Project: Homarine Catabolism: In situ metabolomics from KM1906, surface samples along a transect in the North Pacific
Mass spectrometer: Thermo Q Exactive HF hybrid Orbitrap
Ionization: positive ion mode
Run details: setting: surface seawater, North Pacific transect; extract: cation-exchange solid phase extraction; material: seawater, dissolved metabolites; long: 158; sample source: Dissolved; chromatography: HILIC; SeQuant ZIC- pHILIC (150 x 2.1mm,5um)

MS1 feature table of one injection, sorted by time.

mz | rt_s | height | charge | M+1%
520.356 | 1077 | 1.9e4 | - | -
420.332 | 1077 | 1.9e4 | - | -
500.804 | 1077 | 1.7e4 | - | -
347.879 | 1078 | 8.6e4 | - | -
328.834 | 1078 | 8.5e4 | - | -
584.792 | 1078 | 2.3e4 | - | -
425.856 | 1078 | 2.2e4 | - | -
213.279 | 1078 | 2.0e4 | - | -
404.871 | 1078 | 2.0e4 | - | -
214.905 | 1079 | 2.2e4 | - | -
344.808 | 1079 | 2.1e4 | - | -
67.042 | 1079 | 1.8e4 | - | -
412.816 | 1079 | 1.6e4 | - | -
209.154 | 1079 | 1.6e4 | - | -
362.929 | 1081 | 1.7e4 | - | -
182.027 | 1085 | 1.6e4 | - | -
72.045 | 1085 | 1.5e4 | - | -
156.991 | 1087 | 2.2e4 | - | -
188.128 | 1087 | 1.9e4 | - | -
197.017 | 1087 | 1.6e4 | - | -
298.902 | 1089 | 1.6e4 | - | -
473.898 | 1089 | 1.6e4 | - | -
108.045 | 1089 | 1.6e4 | - | -
85.077 | 1090 | 7.7e4 | - | -
103.087 | 1090 | 5.8e4 | - | -
97.051 | 1090 | 1.8e4 | - | -
136.076 | 1091 | 1.7e4 | - | -
122.060 | 1092 | 2.0e4 | - | -
392.961 | 1092 | 2.0e4 | - | -
304.937 | 1092 | 1.6e4 | - | -
323.910 | 1092 | 1.5e4 | - | -
124.041 | 1093 | 2.0e4 | - | -
93.041 | 1093 | 1.5e4 | - | -
60.058 | 1094 | 1.7e4 | - | -
475.894 | 1094 | 1.6e4 | - | -
169.086 | 1095 | 1.5e4 | - | -
266.915 | 1096 | 2.1e4 | - | -
109.076 | 1096 | 1.7e4 | - | -
136.950 | 1097 | 4.9e4 | - | -
144.081 | 1097 | 1.6e4 | - | -
404.859 | 1097 | 1.6e4 | - | -
300.928 | 1098 | 1.6e4 | - | -
209.154 | 1098 | 1.5e4 | - | -
356.280 | 1098 | 1.5e4 | - | -
387.913 | 1099 | 2.5e4 | - | -
416.874 | 1099 | 2.1e4 | - | -
415.877 | 1099 | 1.7e4 | - | -
314.147 | 1099 | 1.5e4 | - | -
399.846 | 1100 | 2.0e4 | - | -
232.114 | 1100 | 1.7e4 | - | -
211.170 | 1100 | 1.5e4 | - | -
380.811 | 1100 | 1.5e4 | - | -
442.814 | 1101 | 2.6e4 | - | -
408.801 | 1102 | 5.1e4 | - | -
420.832 | 1102 | 2.5e4 | - | -
464.796 | 1102 | 2.1e4 | - | -
421.828 | 1102 | 2.0e4 | - | -
430.783 | 1102 | 1.9e4 | - | -
462.855 | 1103 | 2.1e4 | - | -
484.837 | 1103 | 1.6e4 | - | -
164.107 | 1103 | 1.6e4 | - | -
421.873 | 1103 | 1.5e4 | - | -
121.101 | 1104 | 1.6e4 | - | -
100.051 | 1105 | 1.9e4 | - | -
170.154 | 1106 | 1.8e4 | - | -
143.011 | 1106 | 1.6e4 | - | -
191.128 | 1108 | 1.5e4 | - | -
174.113 | 1108 | 1.5e4 | - | -
198.001 | 1109 | 1.7e4 | - | -
127.112 | 1110 | 1.9e4 | - | -
338.870 | 1110 | 1.9e4 | - | -
218.895 | 1111 | 1.9e4 | - | -
334.090 | 1112 | 1.9e4 | - | -
172.097 | 1113 | 1.7e4 | - | -
209.154 | 1114 | 1.8e4 | - | -
477.869 | 1114 | 1.6e4 | - | -
166.065 | 1117 | 1.7e4 | - | -
227.282 | 1117 | 1.6e4 | - | -
93.041 | 1117 | 1.5e4 | - | -
72.045 | 1118 | 1.7e4 | - | -
124.041 | 1118 | 1.6e4 | - | -
370.982 | 1118 | 1.6e4 | - | -
193.002 | 1118 | 2.2e4 | - | -
398.913 | 1118 | 1.8e4 | - | -
210.930 | 1118 | 1.5e4 | - | -
421.873 | 1118 | 1.5e4 | - | -
313.984 | 1119 | 2.7e4 | - | -
395.920 | 1122 | 3.9e4 | - | -
175.119 | 1122 | 2.8e4 | - | -
164.971 | 1122 | 1.6e4 | - | -
182.165 | 1122 | 1.6e4 | - | -
391.961 | 1123 | 7.3e4 | - | -
207.018 | 1123 | 1.9e4 | - | -
469.939 | 1124 | 3.2e4 | - | -
232.114 | 1124 | 2.1e4 | - | -
73.077 | 1124 | 2.1e4 | - | -
112.087 | 1124 | 1.9e4 | - | -
412.889 | 1124 | 1.8e4 | - | -
172.116 | 1124 | 1.8e4 | - | -
214.984 | 1124 | 1.7e4 | - | -
112.062 | 1125 | 8.4e4 | - | -
479.863 | 1125 | 2.8e4 | - | -
125.096 | 1125 | 2.3e4 | - | -
213.078 | 1125 | 2.0e4 | - | -
195.122 | 1125 | 2.0e4 | - | -
383.877 | 1125 | 1.7e4 | - | -
63.064 | 1125 | 1.6e4 | - | -
130.065 | 1125 | 1.5e4 | - | -
122.072 | 1126 | 3.7e4 | - | -
230.175 | 1126 | 1.7e4 | - | -
167.154 | 1127 | 1.7e4 | - | -
97.051 | 1127 | 1.5e4 | - | -
173.081 | 1128 | 1.7e4 | - | -
136.950 | 1129 | 5.1e4 | - | -
335.978 | 1129 | 2.4e4 | - | -
70.041 | 1129 | 1.6e4 | - | -
93.045 | 1129 | 1.5e4 | - | -
117.103 | 1130 | 2.4e4 | - | -
106.066 | 1130 | 1.8e4 | - | -
457.880 | 1131 | 2.5e4 | - | -
506.853 | 1131 | 2.0e4 | - | -
93.041 | 1131 | 1.7e4 | - | -
93.070 | 1131 | 2.1e4 | - | -
302.882 | 1131 | 1.5e4 | - | -
125.108 | 1132 | 1.6e4 | - | -
304.900 | 1133 | 2.7e4 | - | -
261.121 | 1133 | 1.9e4 | - | -
227.283 | 1133 | 1.8e4 | - | -
67.042 | 1133 | 1.6e4 | - | -
84.045 | 1133 | 1.5e4 | - | -
108.045 | 1133 | 1.5e4 | - | -
416.374 | 1133 | 1.5e4 | - | -
124.040 | 1134 | 1.7e4 | - | -
206.140 | 1134 | 1.7e4 | - | -
124.051 | 1137 | 2.9e4 | - | -
111.039 | 1137 | 1.7e4 | - | -
100.040 | 1137 | 1.5e4 | - | -
77.039 | 1138 | 5.0e4 | - | -
404.859 | 1138 | 1.8e4 | - | -
226.937 | 1139 | 1.5e4 | - | -
424.264 | 1140 | 1.6e4 | - | -
421.873 | 1140 | 1.5e4 | - | -
381.881 | 1140 | 1.5e4 | - | -
240.142 | 1142 | 2.0e4 | - | -
188.128 | 1142 | 1.7e4 | - | -
135.067 | 1142 | 1.6e4 | - | -
166.050 | 1142 | 1.5e4 | - | -
123.081 | 1143 | 1.9e4 | - | -
173.081 | 1143 | 1.8e4 | - | -
255.116 | 1143 | 1.7e4 | - | -
322.867 | 1143 | 1.5e4 | - | -
195.138 | 1144 | 1.6e4 | - | -
447.348 | 1144 | 1.8e4 | - | -
211.170 | 1144 | 1.7e4 | - | -
178.123 | 1144 | 1.7e4 | - | -
303.903 | 1144 | 1.4e4 | - | -
440.906 | 1145 | 1.9e4 | - | -
423.869 | 1145 | 1.8e4 | - | -
506.853 | 1146 | 1.6e4 | - | -
102.034 | 1148 | 1.9e4 | - | -
143.154 | 1148 | 1.6e4 | - | -
227.280 | 1149 | 1.8e4 | - | -
195.088 | 1149 | 1.7e4 | - | -
101.035 | 1150 | 1.8e4 | - | -
421.873 | 1150 | 1.5e4 | - | -
182.165 | 1152 | 1.8e4 | - | -
176.962 | 1152 | 1.5e4 | - | -
124.040 | 1154 | 2.0e4 | - | -
171.960 | 1154 | 1.9e4 | - | -
380.859 | 1155 | 1.5e4 | - | -
191.128 | 1156 | 1.7e4 | - | -
121.102 | 1156 | 1.6e4 | - | -
233.123 | 1157 | 1.5e4 | - | -
323.910 | 1158 | 1.6e4 | - | -
356.280 | 1158 | 1.5e4 | - | -
179.011 | 1159 | 1.5e4 | - | -
318.900 | 1159 | 1.7e4 | - | -
124.041 | 1160 | 2.1e4 | - | -
392.961 | 1160 | 1.8e4 | - | -
380.900 | 1166 | 2.0e4 | - | -
122.060 | 1167 | 1.7e4 | - | -
171.960 | 1167 | 1.6e4 | - | -
353.906 | 1167 | 1.5e4 | - | -
506.853 | 1168 | 1.9e4 | - | -
227.284 | 1168 | 1.7e4 | - | -
60.058 | 1168 | 1.5e4 | - | -
77.039 | 1169 | 4.6e4 | - | -
274.937 | 1169 | 1.8e4 | - | -
117.091 | 1169 | 1.5e4 | - | -
136.076 | 1169 | 1.5e4 | - | -
375.887 | 1169 | 1.5e4 | - | -
482.837 | 1170 | 2.3e4 | - | -
236.898 | 1170 | 1.8e4 | - | -
328.834 | 1170 | 1.8e4 | - | -
158.118 | 1171 | 1.5e4 | - | -
195.088 | 1171 | 1.5e4 | - | -
170.118 | 1171 | 1.5e4 | - | -
232.114 | 1172 | 1.8e4 | - | -
473.898 | 1172 | 1.7e4 | - | -
123.081 | 1173 | 1.6e4 | - | -
